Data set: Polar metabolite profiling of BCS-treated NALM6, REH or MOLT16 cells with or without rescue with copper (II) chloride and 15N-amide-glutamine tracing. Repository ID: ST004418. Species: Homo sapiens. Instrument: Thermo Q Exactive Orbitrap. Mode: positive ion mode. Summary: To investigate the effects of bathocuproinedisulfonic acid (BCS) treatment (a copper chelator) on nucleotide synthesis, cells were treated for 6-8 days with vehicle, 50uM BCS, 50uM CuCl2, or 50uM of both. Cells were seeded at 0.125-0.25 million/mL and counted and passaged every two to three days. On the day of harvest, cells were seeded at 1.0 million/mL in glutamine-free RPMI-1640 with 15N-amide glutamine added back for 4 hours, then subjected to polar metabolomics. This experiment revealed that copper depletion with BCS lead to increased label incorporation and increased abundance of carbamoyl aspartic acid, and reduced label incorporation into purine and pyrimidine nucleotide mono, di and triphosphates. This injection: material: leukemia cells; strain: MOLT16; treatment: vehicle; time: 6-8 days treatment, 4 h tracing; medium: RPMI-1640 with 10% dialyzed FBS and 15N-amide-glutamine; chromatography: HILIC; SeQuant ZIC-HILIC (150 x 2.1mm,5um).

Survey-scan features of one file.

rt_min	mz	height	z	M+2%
11.59	181.009	7.2e5	-	-
11.59	207.061	5.7e5	-	-
11.59	334.076	5.6e5	-	-
11.59	482.997	1.9e5	-	-
11.59	209.049	1.7e5	-	-
11.59	301.052	1.1e5	-	-
11.59	475.068	8.1e4	-	-
11.62	448.119	2.9e5	-	-
11.62	361.086	2.7e5	-	-
11.62	271.053	1.6e5	-	-
11.64	334.984	1.8e5	-	-
11.64	251.027	1.3e5	-	-
11.67	437.103	1.7e5	-	-
11.67	425.083	1.6e5	-	-
11.67	236.124	1.5e5	-	-
11.67	333.042	1.4e5	-	-
11.67	434.091	1.3e5	-	-
11.67	327.102	8.0e4	-	-
11.67	126.019	7.9e4	-	-
11.69	469.129	2.3e5	-	-
11.69	474.085	1.9e5	-	-
11.69	275.050	1.6e5	-	-
11.69	407.091	1.1e5	-	-
11.72	459.088	9.4e4	-	-
11.72	175.144	8.6e4	-	-
11.74	231.061	9.5e5	-	-
11.74	189.051	8.1e5	1	-
11.74	147.029	7.5e5	-	-
11.74	386.080	3.4e5	-	-
11.74	162.040	3.0e5	-	-
11.74	336.091	2.6e5	-	-
11.74	346.086	2.5e5	-	-
11.74	274.066	2.0e5	-	-
11.74	449.033	1.5e5	-	-
11.74	354.101	1.4e5	-	-
11.74	268.066	1.3e5	-	-
11.74	410.091	1.1e5	-	-
11.74	414.977	7.9e4	-	-
11.77	383.092	4.3e5	-	-
11.77	211.019	2.9e5	-	-
11.77	740.008	2.8e5	1	28
11.77	336.999	2.6e5	-	-
11.77	255.008	2.4e5	-	-
11.77	337.075	2.4e5	-	-
11.77	445.038	2.0e5	-	-
11.77	477.084	2.0e5	-	-
11.77	405.074	1.7e5	-	-
11.77	444.078	1.5e5	-	-
11.77	302.097	1.5e5	-	-
11.77	443.093	1.1e5	-	-
11.77	761.985	1.0e5	-	-
11.77	467.022	1.0e5	-	-
11.77	616.159	8.0e4	-	-
11.79	233.026	5.6e5	-	-
11.79	174.998	4.6e5	-	-
11.79	319.076	4.4e5	-	-
11.79	360.052	2.9e5	-	-
11.79	613.155	2.8e5	1	-
11.79	129.018	2.5e5	-	-
11.79	320.107	2.5e5	-	-
11.79	238.038	2.3e5	-	-
11.79	172.024	2.0e5	-	-
11.79	261.071	1.8e5	-	-
11.79	332.044	1.5e5	-	-
11.79	410.072	1.3e5	-	-
11.79	446.092	1.3e5	-	-
11.79	467.114	1.2e5	-	-
11.79	448.050	1.2e5	-	-
11.79	451.049	1.0e5	-	-
11.79	467.007	8.6e4	-	-
11.79	450.087	8.2e4	-	-
11.81	244.045	6.8e5	-	-
11.81	193.009	1.8e5	-	-
11.81	487.028	1.2e5	-	-
11.81	641.147	1.2e5	-	-
11.81	462.054	9.7e4	-	-
11.84	323.044	2.3e5	-	-
11.84	289.066	2.2e5	-	-
11.84	266.026	1.3e5	-	-
11.84	598.000	1.2e5	-	-
11.84	697.049	1.0e5	-	-
11.86	443.051	5.8e5	1	-
11.86	465.033	3.5e5	1	-
11.86	226.035	1.3e5	-	-
11.86	194.030	1.0e5	-	-
11.86	232.064	9.2e4	-	-
11.86	375.000	9.2e4	-	-
11.86	460.078	9.0e4	-	-
11.86	349.058	8.9e4	-	-
11.86	326.070	8.8e4	-	-
11.86	324.080	8.5e4	-	-
11.86	217.045	8.5e4	-	-
11.86	384.094	8.3e4	-	-
11.86	176.103	7.9e4	-	-
11.89	269.037	2.8e5	-	-
11.89	315.066	1.3e5	-	-
11.89	355.097	1.2e5	-	-
11.89	289.102	9.3e4	-	-
11.89	577.096	8.0e4	-	-
11.91	164.067	9.9e5	1	15
11.91	319.064	3.2e5	-	-
11.91	82.014	2.1e5	-	-
11.91	277.102	2.1e5	-	-
11.91	124.041	1.9e5	-	-
11.91	274.040	1.4e5	-	-
11.91	746.096	1.4e5	-	-
11.91	172.061	1.3e5	-	-
11.91	265.066	1.1e5	-	-
11.91	506.077	1.1e5	-	-
11.91	141.051	9.7e4	-	-
11.91	156.991	9.2e4	-	-
11.91	289.054	9.2e4	-	-
11.94	344.057	3.3e5	-	-
11.94	236.051	2.7e5	-	-
11.94	404.021	2.4e5	-	-
11.94	213.036	1.7e5	-	-
11.94	360.032	1.3e5	-	-
11.94	411.123	1.2e5	-	-
11.94	344.990	9.5e4	-	-
11.96	203.150	1.1e5	-	-
11.99	144.066	4.1e5	-	-
11.99	410.030	8.1e4	-	-
12.01	126.055	4.8e5	-	-
12.01	164.103	1.8e5	-	-
12.01	375.222	9.3e4	-	-
12.01	249.107	8.7e4	-	-
12.04	263.087	4.0e5	-	-
12.04	249.071	2.7e5	-	-
12.04	245.076	2.0e5	-	-
12.04	485.124	8.8e4	-	-
12.09	428.082	2.2e5	-	-
12.11	348.074	2.6e5	-	-
12.16	613.122	3.1e5	1	-
12.16	475.082	2.2e5	1	-
12.16	716.980	1.6e5	1	-
12.16	142.939	1.2e5	-	-
12.16	505.095	1.2e5	-	-
12.16	182.091	8.0e4	-	-
12.19	502.003	8.7e5	-	-
12.19	485.972	3.0e5	1	-
12.19	503.000	2.4e5	1	-
12.19	444.031	2.2e5	-	-
12.19	365.100	2.1e5	-	-
12.22	506.943	8.9e5	1	22
12.22	547.973	7.9e5	1	20
12.22	523.972	3.1e5	1	18
12.22	528.927	1.1e5	1	-
12.24	320.060	6.9e5	1	-
12.27	384.076	5.7e5	1	-
12.27	406.058	2.7e5	1	-
12.27	301.065	1.1e5	-	-
12.29	321.091	2.3e5	-	-
12.29	231.097	2.2e5	-	-
12.29	401.102	1.9e5	-	-
12.29	389.032	1.8e5	-	-
12.29	284.059	1.2e5	-	-
12.29	305.060	1.1e5	-	-
12.32	341.002	1.7e5	-	-
12.32	245.040	1.3e5	-	-
12.34	215.017	2.6e5	-	-
12.37	363.066	5.3e5	1	-
12.37	322.991	2.6e5	-	-
12.37	398.091	1.2e5	-	-
12.37	356.081	1.2e5	-	-
12.37	362.984	1.1e5	-	-
12.37	297.055	1.1e5	-	-
12.37	396.075	1.1e5	-	-
12.39	606.085	1.2e5	-	-
12.39	190.050	1.1e5	-	-
12.42	362.082	1.5e5	-	-
12.47	461.104	1.4e5	-	-
12.49	507.055	1.6e5	1	-
12.49	527.942	1.1e5	-	-
12.52	483.991	7.6e5	1	-
12.52	505.960	6.6e5	1	20
12.52	231.097	1.5e5	-	-
12.52	546.989	1.3e5	-	-
12.54	335.071	1.0e5	-	-
12.59	342.042	2.1e5	-	-
12.59	271.005	1.8e5	-	-
12.59	266.050	1.5e5	-	-
12.59	286.979	9.5e4	-	-
12.59	292.987	9.3e4	-	-
12.59	249.024	9.3e4	-	-
12.62	231.097	1.8e5	-	-
12.62	321.091	1.7e5	-	-
12.62	249.108	1.6e5	-	-
12.62	400.087	1.5e5	-	-
12.62	493.094	8.7e4	-	-
12.64	359.057	3.0e5	-	-
12.64	248.040	3.0e5	-	-
12.64	306.092	1.2e5	-	-
12.67	383.021	3.4e5	1	-
12.67	361.039	3.4e5	-	-
12.67	378.065	1.7e5	-	-
12.67	328.074	1.3e5	-	-
12.69	189.160	4.6e5	1	-
12.69	302.242	9.3e4	-	-
12.72	234.077	1.5e5	-	-
12.72	362.036	1.1e5	-	-
12.77	243.965	1.0e6	1	4
12.77	407.042	2.5e5	1	-
12.77	485.053	2.4e5	1	-
12.77	424.101	2.4e5	1	-
12.77	402.086	2.3e5	-	-
12.77	284.991	2.0e5	-	-
12.77	345.049	2.0e5	-	-
12.77	464.940	1.7e5	1	-
12.77	483.973	1.6e5	-	-
12.77	463.071	1.4e5	-	-
12.77	259.938	1.3e5	-	-
12.79	333.092	2.6e5	-	-
12.79	304.022	2.1e5	1	16
12.79	320.000	1.2e5	-	-
12.79	321.044	9.3e4	-	-
12.82	480.098	3.7e5	1	-
12.82	397.087	9.4e4	-	-
12.85	369.248	1.3e5	-	-
12.87	116.071	9.5e5	1	-
12.87	115.087	2.6e5	-	-
12.90	334.076	2.7e5	1	-
13.00	446.094	1.4e5	-	-
13.00	180.972	1.3e5	-	-
13.02	184.944	1.5e5	-	-
13.05	162.962	2.8e5	-	-
13.07	339.054	1.2e5	-	-
13.07	321.964	9.6e4	-	-
13.10	253.103	3.2e5	1	-
13.10	223.020	9.2e4	-	-
13.17	523.999	9.2e5	1	4
13.17	586.993	3.1e5	1	18
13.17	562.992	1.4e5	-	-
13.17	407.019	1.3e5	-	-
13.17	482.114	8.4e4	-	-
13.17	171.029	7.9e4	-	-
13.20	545.967	5.6e5	1	21
13.20	345.044	5.2e5	1	-
13.20	563.975	2.1e5	1	18
13.20	567.945	1.6e5	1	22
13.20	386.071	1.0e5	-	-
13.20	317.049	1.0e5	-	-
13.23	380.081	7.7e5	1	-
13.23	401.010	4.7e5	1	7
13.28	347.071	9.6e5	1	4
13.28	152.057	1.1e5	-	-
13.30	369.052	2.9e5	1	-
13.30	368.081	1.1e5	-	-
13.30	513.120	8.0e4	-	-
13.35	520.105	5.6e5	1	6
13.35	161.129	3.0e5	-	-
13.35	144.102	1.4e5	-	-
13.35	373.036	1.0e5	-	-
13.38	542.087	1.0e5	-	-
13.48	366.065	8.1e5	1	3
13.48	371.021	5.1e5	1	-
13.48	393.003	1.5e5	-	-
13.48	331.028	1.5e5	1	-
13.51	348.055	1.8e5	1	-
13.51	370.036	8.2e4	-	-
13.71	234.982	2.3e5	-	-
13.71	172.982	1.0e5	-	-
13.71	256.964	7.9e4	-	-
13.76	111.092	3.5e5	-	-
13.76	249.108	2.8e5	-	-
13.76	87.092	2.5e5	-	-
13.76	231.097	2.0e5	-	-
13.76	185.092	1.6e5	-	-
13.76	221.003	1.4e5	-	-
13.76	127.087	8.2e4	-	-
13.84	710.217	1.1e5	-	-
13.84	369.052	1.1e5	-	-
13.86	347.071	4.1e5	1	-
13.89	474.085	1.5e5	-	-
13.91	360.031	8.3e5	1	7
13.91	366.039	6.6e5	1	-
13.91	304.065	6.5e5	1	-
13.91	367.133	5.6e5	1	-
13.91	665.127	4.5e5	1	-
13.91	276.070	2.5e5	-	-
13.91	194.045	2.1e5	-	-
13.91	388.021	2.0e5	-	-
13.91	286.055	1.7e5	-	-
13.91	258.060	1.5e5	-	-
13.91	385.071	1.3e5	1	-
13.91	687.106	8.5e4	-	-
13.94	212.055	1.4e5	-	-
13.94	407.053	9.2e4	1	-
13.94	382.013	9.1e4	-	-
13.97	476.196	1.0e5	-	-
13.99	246.181	6.1e5	1	-
13.99	714.640	7.9e4	-	-
14.02	136.100	1.1e5	-	-
14.04	84.081	1.1e5	-	-
14.04	137.117	1.1e5	-	-
14.04	443.094	9.3e4	-	-
14.04	154.130	8.1e4	-	-
14.07	154.124	2.2e5	-	-
14.07	129.102	1.6e5	-	-
14.07	90.095	1.3e5	-	-
14.07	403.047	1.1e5	-	-
14.07	191.077	1.1e5	-	-
14.07	169.095	8.6e4	-	-
14.09	199.091	1.9e5	-	-
14.09	177.109	1.5e5	-	-
14.09	348.055	8.8e4	-	-
14.37	118.086	9.6e5	-	-
14.37	70.065	1.2e5	-	-
14.43	138.105	8.1e4	-	-
14.45	128.954	6.6e5	-	-
14.45	371.020	1.4e5	-	-
14.45	393.003	8.1e4	-	-
14.48	158.093	6.2e5	-	-
14.48	366.065	2.6e5	1	-
14.48	185.118	1.0e5	-	-
14.48	993.503	8.2e4	-	-
14.50	118.086	9.7e5	-	-
14.50	175.126	3.6e5	-	-
14.50	393.289	9.7e4	-	-
14.50	621.315	9.4e4	-	-
14.50	128.107	8.4e4	-	-
14.55	175.111	5.5e5	-	-
14.55	116.071	2.7e5	-	-
14.55	175.108	1.8e5	-	-
14.55	185.135	1.3e5	-	-
14.55	157.109	1.2e5	-	-
14.58	158.093	8.6e5	1	-
14.58	136.022	3.0e5	-	-
14.58	179.091	1.3e5	-	-
14.58	237.080	9.8e4	-	-
14.60	130.098	7.8e5	-	-
14.60	138.106	1.9e5	-	-
14.60	185.119	1.6e5	-	-
14.60	710.073	1.1e5	-	-
14.60	371.211	8.1e4	-	-
14.63	176.117	1.0e6	1	-
14.63	118.086	9.8e5	-	-
14.63	219.083	5.5e5	1	-
14.63	175.113	3.9e5	-	-
14.63	207.109	3.5e5	-	-
14.63	139.123	3.3e5	-	-
14.63	184.130	3.2e5	-	-
14.63	253.096	2.0e5	-	-
14.63	175.130	1.8e5	-	-
14.63	238.115	1.6e5	-	-
14.63	709.931	1.6e5	-	-
14.63	212.165	1.6e5	-	-
14.63	235.056	1.1e5	-	-
14.63	138.092	1.0e5	-	-
14.63	213.075	9.8e4	-	-
14.63	175.134	9.2e4	-	-
14.63	142.123	8.4e4	-	-
14.65	184.124	9.4e5	-	-
14.65	128.954	6.9e5	-	-
14.65	70.065	3.9e5	-	-
14.65	229.091	1.5e5	-	-
14.65	75.076	1.1e5	-	-
14.65	187.132	8.7e4	-	-
14.65	391.051	8.2e4	-	-
14.68	186.134	9.0e4	-	-
14.68	219.109	8.6e4	-	-
14.70	175.127	4.8e5	-	-
14.70	185.136	1.6e5	-	-
14.70	124.041	8.6e4	-	-
14.73	119.086	3.5e5	-	-
14.73	167.104	1.8e5	-	-
14.73	315.173	1.3e5	-	-
14.73	75.075	9.6e4	-	-
14.75	128.954	8.2e5	-	-
14.78	185.120	1.4e5	-	-
14.78	185.121	1.0e5	-	-
14.83	521.065	9.7e4	-	-
15.03	391.959	8.6e4	-	-
15.06	396.914	1.2e5	-	-
15.29	218.186	8.9e4	-	-
15.47	143.155	8.2e4	-	-
15.50	124.041	8.0e4	-	-
15.75	230.027	8.0e4	-	-
15.83	456.938	2.3e5	1	11
15.83	434.955	8.0e4	-	-
15.86	430.000	1.3e5	-	-
15.91	124.041	8.3e4	-	-
16.22	111.092	3.9e5	-	-
16.32	400.886	1.3e5	-	-
16.45	798.994	8.3e4	-	-
16.53	236.124	8.7e4	-	-
16.76	184.181	1.8e5	-	-
16.92	304.898	1.2e5	-	-
16.94	172.134	2.3e5	1	-
16.99	322.909	1.4e5	-	-
17.04	289.247	1.2e5	-	-
17.10	382.875	9.1e4	-	-
17.17	113.107	4.4e5	1	-
17.30	177.087	1.1e5	-	-
17.38	278.902	9.3e4	-	-
17.41	124.041	8.0e4	-	-
17.51	280.983	9.5e4	-	-
17.51	164.075	8.6e4	-	-
17.54	164.103	1.4e5	-	-
17.56	122.006	1.2e5	-	-
17.59	221.017	1.0e5	-	-
